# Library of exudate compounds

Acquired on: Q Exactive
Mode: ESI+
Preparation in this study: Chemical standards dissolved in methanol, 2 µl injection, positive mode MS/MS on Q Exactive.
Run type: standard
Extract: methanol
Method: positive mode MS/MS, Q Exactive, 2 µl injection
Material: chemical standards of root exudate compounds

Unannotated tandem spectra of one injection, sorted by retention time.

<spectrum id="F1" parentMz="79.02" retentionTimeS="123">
<productMz>61.0117 62.0195 62.9910 63.9988 79.0222</productMz>
<rel_int>210 52 22 637 999</rel_int>
</spectrum>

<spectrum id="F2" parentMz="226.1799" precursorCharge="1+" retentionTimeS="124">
<productMz>81.0708 83.0865 95.0863 97.1019 163.1485 173.1329 180.1752 181.1591 198.1857 226.1806</productMz>
<rel_int>93 82 94 71 167 85 322 98 80 999</rel_int>
</spectrum>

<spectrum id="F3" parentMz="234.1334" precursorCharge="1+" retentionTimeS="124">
<productMz>84.0453 87.0450 88.0226 89.0605 128.0710 173.0815 216.1231 217.1079 217.1315 234.1344</productMz>
<rel_int>999 123 116 310 298 214 128 840 549 909</rel_int>
</spectrum>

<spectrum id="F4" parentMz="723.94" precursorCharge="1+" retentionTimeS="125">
<productMz>446.9492 464.9590 465.9530 473.9597 687.9245 696.9311</productMz>
<rel_int>60 507 81 999 60 215</rel_int>
</spectrum>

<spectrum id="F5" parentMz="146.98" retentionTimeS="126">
<productMz>64.9283 86.0974 105.9544 121.9671 123.9650 146.9808</productMz>
<rel_int>101 115 77 31 999 56</rel_int>
</spectrum>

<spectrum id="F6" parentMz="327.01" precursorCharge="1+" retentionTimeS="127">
<productMz>98.9850 174.9928 251.0011</productMz>
<rel_int>999 504 191</rel_int>
</spectrum>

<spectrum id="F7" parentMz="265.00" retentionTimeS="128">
<productMz>223.9776 241.9882 256.0039</productMz>
<rel_int>617 999 359</rel_int>
</spectrum>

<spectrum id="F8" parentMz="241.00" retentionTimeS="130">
<productMz>196.9672 212.9557 213.9933 223.9775 232.0040</productMz>
<rel_int>37 39 999 535 722</rel_int>
</spectrum>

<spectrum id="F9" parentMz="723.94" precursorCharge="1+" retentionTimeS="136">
<productMz>464.9587 465.9564 473.9594 696.9297</productMz>
<rel_int>472 95 999 215</rel_int>
</spectrum>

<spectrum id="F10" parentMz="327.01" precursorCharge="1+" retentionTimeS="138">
<productMz>98.9850 174.9928 251.0010 327.0078</productMz>
<rel_int>999 560 230 32</rel_int>
</spectrum>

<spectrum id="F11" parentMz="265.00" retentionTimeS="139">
<productMz>223.9776 241.9883 256.0038</productMz>
<rel_int>659 999 331</rel_int>
</spectrum>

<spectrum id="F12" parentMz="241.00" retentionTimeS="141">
<productMz>139.9149 196.9665 209.0605 213.9933 223.9777 232.0040</productMz>
<rel_int>38 45 41 999 504 703</rel_int>
</spectrum>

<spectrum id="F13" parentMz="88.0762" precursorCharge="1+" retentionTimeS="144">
<productMz>70.0662 72.0454 88.0766</productMz>
<rel_int>268 202 999</rel_int>
</spectrum>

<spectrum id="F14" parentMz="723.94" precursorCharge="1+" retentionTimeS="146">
<productMz>446.9483 464.9585 465.9524 473.9595 696.9305</productMz>
<rel_int>54 629 90 999 208</rel_int>
</spectrum>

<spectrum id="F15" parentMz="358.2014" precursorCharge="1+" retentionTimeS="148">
<productMz>161.0968 173.0972 191.1074 192.1108 358.2028</productMz>
<rel_int>141 40 999 47 454</rel_int>
</spectrum>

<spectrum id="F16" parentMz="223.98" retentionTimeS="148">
<productMz>59.0127 59.0501 149.0240 150.0267 167.9939 177.0553 178.0576</productMz>
<rel_int>50 57 999 68 63 420 91</rel_int>
</spectrum>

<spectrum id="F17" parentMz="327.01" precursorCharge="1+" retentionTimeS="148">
<productMz>98.9850 174.9928 251.0010 327.0089</productMz>
<rel_int>999 587 214 36</rel_int>
</spectrum>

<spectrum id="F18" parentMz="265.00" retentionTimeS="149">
<productMz>223.9776 241.9883 256.0040</productMz>
<rel_int>634 999 342</rel_int>
</spectrum>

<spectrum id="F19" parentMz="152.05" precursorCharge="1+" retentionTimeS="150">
<productMz>58.0663 59.0741 89.0605 111.0674 134.0606 135.0644 152.0478</productMz>
<rel_int>108 172 76 78 415 13 999</rel_int>
</spectrum>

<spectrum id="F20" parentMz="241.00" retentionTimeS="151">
<productMz>196.9666 209.0607 213.9932 223.9775 232.0038</productMz>
<rel_int>36 48 999 525 741</rel_int>
</spectrum>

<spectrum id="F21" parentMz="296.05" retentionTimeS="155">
<productMz>59.0502 88.0768 130.0712 168.0421 184.0200 240.0825 250.9889 269.0361</productMz>
<rel_int>171 215 38 55 999 492 464 260</rel_int>
</spectrum>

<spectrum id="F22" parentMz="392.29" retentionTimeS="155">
<productMz>57.0710 71.0866 113.1332 141.1137 149.0239 150.0272 167.0345 168.0380 279.1606</productMz>
<rel_int>115 228 36 36 999 189 309 65 31</rel_int>
</spectrum>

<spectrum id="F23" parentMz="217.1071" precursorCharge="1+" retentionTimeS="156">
<productMz>89.0606 101.0600 111.0448 129.0552 130.0339 155.0707 173.0815 174.0853 199.0974 217.1067</productMz>
<rel_int>70 23 156 85 21 344 426 24 88 999</rel_int>
</spectrum>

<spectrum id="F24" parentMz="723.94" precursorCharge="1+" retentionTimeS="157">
<productMz>437.9418 464.9594 465.9545 473.9587 696.9262</productMz>
<rel_int>32 518 41 999 212</rel_int>
</spectrum>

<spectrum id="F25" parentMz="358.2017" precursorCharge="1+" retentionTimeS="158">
<productMz>161.0967 191.1073 192.1109 358.2027</productMz>
<rel_int>126 999 78 410</rel_int>
</spectrum>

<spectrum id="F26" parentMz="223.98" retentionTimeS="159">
<productMz>87.0453 149.0240 150.0277 177.0557 196.9662 212.8761 223.9787</productMz>
<rel_int>52 999 90 407 67 66 100</rel_int>
</spectrum>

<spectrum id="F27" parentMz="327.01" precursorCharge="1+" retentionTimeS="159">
<productMz>98.9850 174.9929 251.0009</productMz>
<rel_int>999 576 197</rel_int>
</spectrum>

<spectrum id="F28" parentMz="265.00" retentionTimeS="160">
<productMz>223.9777 241.9883 256.0040</productMz>
<rel_int>521 999 333</rel_int>
</spectrum>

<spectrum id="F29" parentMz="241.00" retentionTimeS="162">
<productMz>103.0759 209.0605 213.9932 223.9778 232.0038</productMz>
<rel_int>32 90 999 479 692</rel_int>
</spectrum>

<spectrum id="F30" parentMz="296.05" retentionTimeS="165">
<productMz>55.0238 59.0502 88.0767 101.0606 184.0196 206.0940 240.0824 250.9886 269.0359 279.8712</productMz>
<rel_int>32 83 192 46 999 44 698 632 334 42</rel_int>
</spectrum>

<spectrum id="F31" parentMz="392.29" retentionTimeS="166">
<productMz>57.0710 71.0865 141.1139 142.1181 149.0239 150.0271 167.0345 168.0379 279.1604</productMz>
<rel_int>99 235 63 39 999 166 287 60 37</rel_int>
</spectrum>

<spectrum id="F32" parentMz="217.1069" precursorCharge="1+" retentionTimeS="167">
<productMz>74.0974 89.0607 101.0603 111.0447 129.0553 130.0327 155.0708 173.0815 199.0970 217.1067</productMz>
<rel_int>22 79 25 178 105 26 301 513 71 999</rel_int>
</spectrum>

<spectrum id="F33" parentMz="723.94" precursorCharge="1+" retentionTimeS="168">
<productMz>446.9495 464.9582 465.9542 473.9596 696.9280</productMz>
<rel_int>35 510 80 999 242</rel_int>
</spectrum>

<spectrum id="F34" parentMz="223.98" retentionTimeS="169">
<productMz>89.0606 149.0240 177.0551 178.0587 223.9775</productMz>
<rel_int>72 999 495 67 85</rel_int>
</spectrum>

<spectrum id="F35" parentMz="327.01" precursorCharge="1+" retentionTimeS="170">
<productMz>98.9850 174.9928 251.0011 327.0096</productMz>
<rel_int>999 587 200 31</rel_int>
</spectrum>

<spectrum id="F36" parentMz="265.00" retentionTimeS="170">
<productMz>223.9776 241.9883 256.0040</productMz>
<rel_int>511 999 345</rel_int>
</spectrum>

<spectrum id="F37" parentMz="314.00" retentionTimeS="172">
<productMz>91.0551 92.0584 149.0240 150.0273 205.0869 272.9709</productMz>
<rel_int>999 118 538 74 45 485</rel_int>
</spectrum>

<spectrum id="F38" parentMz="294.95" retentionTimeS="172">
<productMz>57.9286 59.0501 157.0503 184.0199 203.0919 240.0822 250.9887 261.2149 269.0351 294.9528</productMz>
<rel_int>31 43 205 271 64 222 204 49 81 999</rel_int>
</spectrum>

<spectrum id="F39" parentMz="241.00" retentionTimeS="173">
<productMz>209.0600 213.9932 223.9777 232.0041</productMz>
<rel_int>38 999 594 756</rel_int>
</spectrum>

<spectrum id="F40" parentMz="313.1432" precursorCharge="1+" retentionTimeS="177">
<productMz>91.0551 92.0585 149.0239 150.0271 205.0865 272.9704</productMz>
<rel_int>999 41 557 32 30 331</rel_int>
</spectrum>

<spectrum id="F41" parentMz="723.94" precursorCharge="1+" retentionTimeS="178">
<productMz>464.9585 465.9551 473.8942 473.9592 696.9290</productMz>
<rel_int>590 72 41 999 225</rel_int>
</spectrum>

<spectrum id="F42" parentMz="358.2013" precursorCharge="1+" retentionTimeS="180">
<productMz>135.0807 161.0965 191.1073 192.1111 358.2020</productMz>
<rel_int>44 147 999 70 417</rel_int>
</spectrum>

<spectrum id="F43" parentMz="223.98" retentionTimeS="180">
<productMz>141.9888 149.0236 167.9945 177.0551 178.0571 200.1937 212.8881 223.9789</productMz>
<rel_int>76 999 72 483 88 66 62 67</rel_int>
</spectrum>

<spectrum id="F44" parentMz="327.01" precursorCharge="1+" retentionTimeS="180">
<productMz>98.9849 174.9928 251.0009</productMz>
<rel_int>999 538 201</rel_int>
</spectrum>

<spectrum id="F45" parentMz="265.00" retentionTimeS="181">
<productMz>223.9776 241.9883 256.0040</productMz>
<rel_int>517 999 353</rel_int>
</spectrum>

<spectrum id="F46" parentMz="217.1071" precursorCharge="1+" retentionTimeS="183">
<productMz>83.0501 89.0607 101.0607 111.0449 129.0555 130.0328 155.0709 173.0816 199.0969 217.1068</productMz>
<rel_int>23 72 25 176 97 26 322 468 53 999</rel_int>
</spectrum>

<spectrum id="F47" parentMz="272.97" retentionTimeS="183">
<productMz>58.0662 263.0057 272.9706</productMz>
<rel_int>19 14 999</rel_int>
</spectrum>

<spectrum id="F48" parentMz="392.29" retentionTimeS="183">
<productMz>57.0710 71.0866 141.1140 142.1184 149.0239 150.0272 167.0346 168.0376 279.1595</productMz>
<rel_int>112 219 82 67 999 173 287 52 44</rel_int>
</spectrum>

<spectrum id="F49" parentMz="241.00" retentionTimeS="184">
<productMz>195.1231 209.0608 213.9933 223.9777 232.0040</productMz>
<rel_int>35 114 999 413 705</rel_int>
</spectrum>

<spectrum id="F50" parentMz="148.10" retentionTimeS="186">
<productMz>88.0766 112.0760 121.0291 123.9650 130.0869 131.0903 148.0974</productMz>
<rel_int>35 33 154 141 999 40 365</rel_int>
</spectrum>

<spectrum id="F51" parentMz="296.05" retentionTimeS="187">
<productMz>59.0502 87.0452 88.0766 159.0948 184.0197 223.9775 240.0830 241.9890 250.9889 269.0353</productMz>
<rel_int>50 50 217 46 999 77 534 66 565 411</rel_int>
</spectrum>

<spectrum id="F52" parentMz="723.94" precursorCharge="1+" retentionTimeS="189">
<productMz>464.9586 465.9529 473.8939 473.9598 643.3715 696.9294</productMz>
<rel_int>609 91 41 999 33 234</rel_int>
</spectrum>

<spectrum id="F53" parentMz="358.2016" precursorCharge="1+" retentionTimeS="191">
<productMz>135.0805 161.0966 191.1073 192.1112 358.2028</productMz>
<rel_int>32 121 999 85 410</rel_int>
</spectrum>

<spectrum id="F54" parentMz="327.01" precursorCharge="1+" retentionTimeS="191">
<productMz>98.9850 174.9928 251.0008</productMz>
<rel_int>999 532 216</rel_int>
</spectrum>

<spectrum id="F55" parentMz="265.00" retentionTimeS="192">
<productMz>223.9776 241.9882 256.0039</productMz>
<rel_int>535 999 348</rel_int>
</spectrum>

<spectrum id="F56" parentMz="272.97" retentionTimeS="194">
<productMz>50.0072 58.0663 123.1181 151.0210 245.9593 272.9708</productMz>
<rel_int>9 43 12 12 13 999</rel_int>
</spectrum>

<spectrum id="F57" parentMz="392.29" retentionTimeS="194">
<productMz>57.0710 71.0866 141.1138 142.1181 149.0239 150.0272 167.0345 168.0380 279.1604</productMz>
<rel_int>109 211 71 56 999 171 276 46 36</rel_int>
</spectrum>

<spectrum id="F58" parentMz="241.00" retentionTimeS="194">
<productMz>209.0608 213.9931 223.9777 232.0042</productMz>
<rel_int>83 999 580 735</rel_int>
</spectrum>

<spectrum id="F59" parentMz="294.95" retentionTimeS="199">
<productMz>59.0503 101.0604 120.1362 157.0501 184.0194 203.0920 240.0820 250.9887 269.0359 294.9525</productMz>
<rel_int>67 62 41 275 186 47 152 351 245 999</rel_int>
</spectrum>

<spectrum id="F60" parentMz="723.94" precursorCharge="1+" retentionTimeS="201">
<productMz>464.9594 465.9527 473.8940 473.9588 696.9282</productMz>
<rel_int>525 87 38 999 233</rel_int>
</spectrum>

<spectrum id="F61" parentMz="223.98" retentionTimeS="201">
<productMz>71.0502 149.0240 150.0279 177.0555 178.0589 186.2146 196.9677</productMz>
<rel_int>54 999 123 449 77 67 73</rel_int>
</spectrum>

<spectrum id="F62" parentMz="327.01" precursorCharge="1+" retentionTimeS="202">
<productMz>98.9850 174.9929 251.0012 327.0083</productMz>
<rel_int>999 577 212 32</rel_int>
</spectrum>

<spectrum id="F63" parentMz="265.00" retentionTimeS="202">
<productMz>223.9776 241.9883 256.0039</productMz>
<rel_int>476 999 334</rel_int>
</spectrum>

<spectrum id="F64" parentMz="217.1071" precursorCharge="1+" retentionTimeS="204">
<productMz>76.0767 89.0606 101.0607 111.0447 116.1078 129.0551 155.0708 173.0814 199.0968 217.1067</productMz>
<rel_int>74 73 28 224 132 94 384 512 71 999</rel_int>
</spectrum>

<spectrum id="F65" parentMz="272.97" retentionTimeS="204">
<productMz>58.0663 123.9642 170.9841 226.2266 227.9440 272.9707</productMz>
<rel_int>56 12 13 15 12 999</rel_int>
</spectrum>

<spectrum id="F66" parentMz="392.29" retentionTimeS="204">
<productMz>57.0710 71.0866 113.1330 141.1139 142.1181 149.0239 150.0273 167.0345 168.0381 279.1596</productMz>
<rel_int>113 234 31 70 63 999 183 311 70 31</rel_int>
</spectrum>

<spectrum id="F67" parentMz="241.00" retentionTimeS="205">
<productMz>103.0761 209.0605 213.9933 223.9776 232.0038</productMz>
<rel_int>40 85 999 513 519</rel_int>
</spectrum>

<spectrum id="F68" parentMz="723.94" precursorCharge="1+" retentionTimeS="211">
<productMz>446.9481 464.9592 465.9557 473.8941 473.9596 696.9255</productMz>
<rel_int>103 526 44 44 999 274</rel_int>
</spectrum>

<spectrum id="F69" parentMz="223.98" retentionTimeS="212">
<productMz>58.9395 59.0502 65.9377 146.0762 149.0238 150.0277 177.0553 178.0589 223.9762</productMz>
<rel_int>54 76 52 65 999 89 589 66 100</rel_int>
</spectrum>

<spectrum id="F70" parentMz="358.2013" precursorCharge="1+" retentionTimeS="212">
<productMz>161.0966 191.1072 192.1106 358.2026</productMz>
<rel_int>141 999 54 438</rel_int>
</spectrum>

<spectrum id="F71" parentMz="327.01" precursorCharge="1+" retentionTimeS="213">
<productMz>98.9850 174.9928 251.0007</productMz>
<rel_int>999 520 226</rel_int>
</spectrum>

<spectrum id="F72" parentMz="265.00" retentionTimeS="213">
<productMz>223.9775 241.9882 256.0039</productMz>
<rel_int>504 999 337</rel_int>
</spectrum>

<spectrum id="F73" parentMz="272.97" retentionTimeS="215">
<productMz>58.0662 112.0512 123.1176 212.8674 272.9708</productMz>
<rel_int>49 18 15 15 999</rel_int>
</spectrum>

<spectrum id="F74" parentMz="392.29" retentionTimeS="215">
<productMz>57.0710 71.0866 113.1331 141.1137 142.1182 149.0239 150.0273 167.0345 168.0379 279.1593</productMz>
<rel_int>105 213 32 37 36 999 176 308 55 45</rel_int>
</spectrum>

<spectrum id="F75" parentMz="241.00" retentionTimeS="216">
<productMz>195.1232 209.0599 213.9932 223.9775 232.0040</productMz>
<rel_int>50 36 999 525 621</rel_int>
</spectrum>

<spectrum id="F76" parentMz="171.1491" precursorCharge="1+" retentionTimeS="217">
<productMz>72.0454 83.0866 89.0718 101.0606 171.1497</productMz>
<rel_int>214 47 469 20 999</rel_int>
</spectrum>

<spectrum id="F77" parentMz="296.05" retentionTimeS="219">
<productMz>59.0503 88.0768 184.0198 189.7989 194.2309 212.8739 240.0822 241.9873 250.9884 269.0356</productMz>
<rel_int>61 179 999 54 47 53 583 53 670 483</rel_int>
</spectrum>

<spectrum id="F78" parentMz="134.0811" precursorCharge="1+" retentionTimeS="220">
<productMz>56.0506 74.0610 88.0401 102.0557 116.0711 134.0816</productMz>
<rel_int>141 999 41 34 42 151</rel_int>
</spectrum>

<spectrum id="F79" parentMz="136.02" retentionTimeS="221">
<productMz>56.0505 57.0539 59.0502 73.0659 74.0610 75.0644 76.0652 89.0437 117.0749 136.0221</productMz>
<rel_int>35 31 14 14 193 254 17 8 10 999</rel_int>
</spectrum>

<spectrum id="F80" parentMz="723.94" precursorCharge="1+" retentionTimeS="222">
<productMz>464.9587 465.9539 473.9596 696.9337</productMz>
<rel_int>588 49 999 217</rel_int>
</spectrum>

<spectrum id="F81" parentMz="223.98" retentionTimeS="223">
<productMz>56.9081 59.0502 89.0609 149.0241 177.0556 223.9778</productMz>
<rel_int>59 75 68 999 548 77</rel_int>
</spectrum>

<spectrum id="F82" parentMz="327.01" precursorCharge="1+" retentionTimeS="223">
<productMz>98.9850 174.9929 251.0011 327.0092</productMz>
<rel_int>999 535 222 32</rel_int>
</spectrum>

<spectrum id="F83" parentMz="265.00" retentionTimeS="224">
<productMz>223.9775 241.9881 256.0038</productMz>
<rel_int>463 999 335</rel_int>
</spectrum>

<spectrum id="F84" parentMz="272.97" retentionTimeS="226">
<productMz>58.0662 97.0650 123.1179 144.8794 212.8728 263.0472 272.9705</productMz>
<rel_int>29 13 17 13 15 13 999</rel_int>
</spectrum>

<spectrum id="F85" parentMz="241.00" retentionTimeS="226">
<productMz>89.0601 103.0760 195.1242 196.9678 209.0610 213.9933 223.9778 232.0040</productMz>
<rel_int>32 60 107 44 40 999 586 659</rel_int>
</spectrum>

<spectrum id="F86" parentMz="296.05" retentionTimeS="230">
<productMz>59.0503 87.0452 88.0766 184.0201 201.1975 240.0823 241.9896 250.9888 263.0198 269.0354</productMz>
<rel_int>47 62 189 999 46 484 50 679 46 454</rel_int>
</spectrum>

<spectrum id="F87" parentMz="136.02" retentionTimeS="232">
<productMz>56.0505 57.0540 74.0611 75.0579 75.0644 76.0652 88.0403 89.0435 103.0595 136.0221</productMz>
<rel_int>52 60 315 52 391 35 14 18 15 999</rel_int>
</spectrum>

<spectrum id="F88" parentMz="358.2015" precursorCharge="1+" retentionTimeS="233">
<productMz>135.0813 161.0970 191.1073 192.1101 358.2024</productMz>
<rel_int>42 116 999 82 368</rel_int>
</spectrum>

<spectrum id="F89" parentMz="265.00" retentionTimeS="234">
<productMz>223.9776 241.9883 256.0039</productMz>
<rel_int>449 999 326</rel_int>
</spectrum>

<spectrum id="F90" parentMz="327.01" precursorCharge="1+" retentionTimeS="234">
<productMz>98.9850 174.9928 251.0010</productMz>
<rel_int>999 556 230</rel_int>
</spectrum>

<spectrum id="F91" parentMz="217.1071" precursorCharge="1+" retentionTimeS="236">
<productMz>89.0606 101.0603 111.0448 116.1077 129.0552 130.0326 155.0709 173.0815 199.0972 217.1068</productMz>
<rel_int>73 35 200 37 85 30 335 477 69 999</rel_int>
</spectrum>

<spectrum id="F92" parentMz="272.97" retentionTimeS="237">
<productMz>58.0663 77.0886 139.9095 162.8069 201.8588 203.0322 210.0439 272.9704</productMz>
<rel_int>51 10 11 13 14 13 12 999</rel_int>
</spectrum>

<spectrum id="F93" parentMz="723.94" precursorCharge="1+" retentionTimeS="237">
<productMz>241.9878 400.2693 446.9543 464.2298 464.9590 465.9489 473.9586 538.8046 696.9301</productMz>
<rel_int>38 33 39 32 620 46 999 32 198</rel_int>
</spectrum>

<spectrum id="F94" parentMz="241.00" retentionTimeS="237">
<productMz>109.1018 133.0869 139.9144 195.1237 209.0605 213.9932 223.9776 232.0041</productMz>
<rel_int>31 33 43 110 121 999 559 792</rel_int>
</spectrum>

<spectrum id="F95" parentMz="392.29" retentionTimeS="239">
<productMz>57.0710 71.0865 113.1331 141.1138 142.1186 149.0238 150.0271 167.0345 168.0376 279.1596</productMz>
<rel_int>110 214 33 50 37 999 173 286 58 35</rel_int>
</spectrum>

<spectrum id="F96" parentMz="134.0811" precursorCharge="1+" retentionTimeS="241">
<productMz>56.0506 74.0610 88.0402 102.0557 116.0712 134.0816</productMz>
<rel_int>151 999 44 37 49 147</rel_int>
</spectrum>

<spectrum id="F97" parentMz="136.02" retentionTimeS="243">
<productMz>56.0505 57.0540 59.0501 74.0610 75.0643 76.0652 117.0746 136.0220</productMz>
<rel_int>46 55 15 317 353 43 18 999</rel_int>
</spectrum>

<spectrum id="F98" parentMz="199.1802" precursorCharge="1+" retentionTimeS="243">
<productMz>69.0709 74.0974 100.0765 111.1176 175.9856 182.1546 199.1811</productMz>
<rel_int>109 999 330 115 48 65 970</rel_int>
</spectrum>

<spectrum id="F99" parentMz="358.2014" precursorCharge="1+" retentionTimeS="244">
<productMz>161.0971 191.1072 192.1108 330.9207 358.2021</productMz>
<rel_int>112 999 60 49 379</rel_int>
</spectrum>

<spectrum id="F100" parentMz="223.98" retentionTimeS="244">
<productMz>59.0502 89.9123 149.0238 150.0125 150.0272 177.0549 178.0592 196.9677</productMz>
<rel_int>77 61 999 72 103 558 115 73</rel_int>
</spectrum>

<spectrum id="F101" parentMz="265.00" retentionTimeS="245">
<productMz>223.9774 241.9881 256.0038</productMz>
<rel_int>414 999 326</rel_int>
</spectrum>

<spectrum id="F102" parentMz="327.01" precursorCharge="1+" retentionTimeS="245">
<productMz>98.9849 174.9927 251.0009</productMz>
<rel_int>999 584 213</rel_int>
</spectrum>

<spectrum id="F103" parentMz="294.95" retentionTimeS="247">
<productMz>59.0502 157.0500 184.0198 203.0916 215.2397 222.1287 240.0829 250.9883 269.0359 294.9526</productMz>
<rel_int>62 192 253 68 39 38 133 246 173 999</rel_int>
</spectrum>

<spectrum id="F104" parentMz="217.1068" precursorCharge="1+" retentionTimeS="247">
<productMz>89.0606 101.0606 111.0446 129.0551 130.0328 155.0708 173.0813 196.0432 199.0965 217.1066</productMz>
<rel_int>56 30 151 87 61 326 480 17 28 999</rel_int>
</spectrum>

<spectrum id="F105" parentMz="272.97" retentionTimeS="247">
<productMz>58.0661 123.1173 128.1099 200.1108 272.9704</productMz>
<rel_int>47 18 11 12 999</rel_int>
</spectrum>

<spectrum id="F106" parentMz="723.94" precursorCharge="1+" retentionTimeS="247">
<productMz>167.2144 433.9781 446.9525 464.9055 464.9591 465.9544 473.8928 473.9587 687.9236 696.9232</productMz>
<rel_int>38 36 46 36 586 50 53 999 71 196</rel_int>
</spectrum>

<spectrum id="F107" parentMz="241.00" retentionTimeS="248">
<productMz>89.0605 103.0764 195.1240 196.9663 206.9940 209.0615 213.9933 223.9773 232.0037</productMz>
<rel_int>60 37 116 38 37 53 999 581 694</rel_int>
</spectrum>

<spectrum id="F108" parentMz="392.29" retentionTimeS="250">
<productMz>57.0710 71.0865 113.1328 141.1138 142.1185 149.0238 150.0272 167.0344 168.0376</productMz>
<rel_int>111 226 33 65 51 999 179 286 54</rel_int>
</spectrum>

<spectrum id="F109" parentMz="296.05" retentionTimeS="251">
<productMz>59.0502 79.9985 88.0765 151.1260 184.0200 223.9789 240.0831 250.9887 268.2841 269.0352</productMz>
<rel_int>168 40 199 52 999 68 477 782 51 457</rel_int>
</spectrum>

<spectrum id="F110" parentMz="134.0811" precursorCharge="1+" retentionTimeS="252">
<productMz>56.0506 74.0610 88.0402 102.0555 116.0712 134.0816</productMz>
<rel_int>137 999 48 44 49 155</rel_int>
</spectrum>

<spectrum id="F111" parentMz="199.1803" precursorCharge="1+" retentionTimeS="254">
<productMz>69.0709 74.0974 83.0866 100.0764 111.1174 175.9856 182.1546 199.1812</productMz>
<rel_int>96 994 30 297 103 50 51 999</rel_int>
</spectrum>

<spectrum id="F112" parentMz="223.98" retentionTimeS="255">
<productMz>69.0791 70.0698 103.0763 135.9015 149.0238 150.0269 177.0548 196.9660 212.8984 223.9765</productMz>
<rel_int>47 46 51 53 999 105 420 63 74 111</rel_int>
</spectrum>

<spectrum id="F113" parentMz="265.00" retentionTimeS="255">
<productMz>223.9774 241.9880 256.0037</productMz>
<rel_int>406 999 317</rel_int>
</spectrum>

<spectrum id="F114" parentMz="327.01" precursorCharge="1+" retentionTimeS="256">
<productMz>98.9849 174.9926 251.0009 327.0088</productMz>
<rel_int>999 551 220 42</rel_int>
</spectrum>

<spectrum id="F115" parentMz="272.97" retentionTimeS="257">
<productMz>58.0661 105.8572 236.1578 272.9706</productMz>
<rel_int>71 14 15 999</rel_int>
</spectrum>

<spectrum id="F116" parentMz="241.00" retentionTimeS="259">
<productMz>195.1233 209.0613 213.9931 223.9776 232.0042</productMz>
<rel_int>68 73 999 464 505</rel_int>
</spectrum>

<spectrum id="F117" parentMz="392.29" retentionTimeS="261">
<productMz>57.0709 71.0865 141.1139 142.1182 149.0238 150.0273 167.0344 168.0380 279.1597</productMz>
<rel_int>91 211 73 41 999 172 286 45 42</rel_int>
</spectrum>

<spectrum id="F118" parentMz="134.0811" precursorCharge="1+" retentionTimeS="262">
<productMz>56.0505 74.0610 88.0401 102.0559 116.0712 134.0816</productMz>
<rel_int>126 999 44 36 50 172</rel_int>
</spectrum>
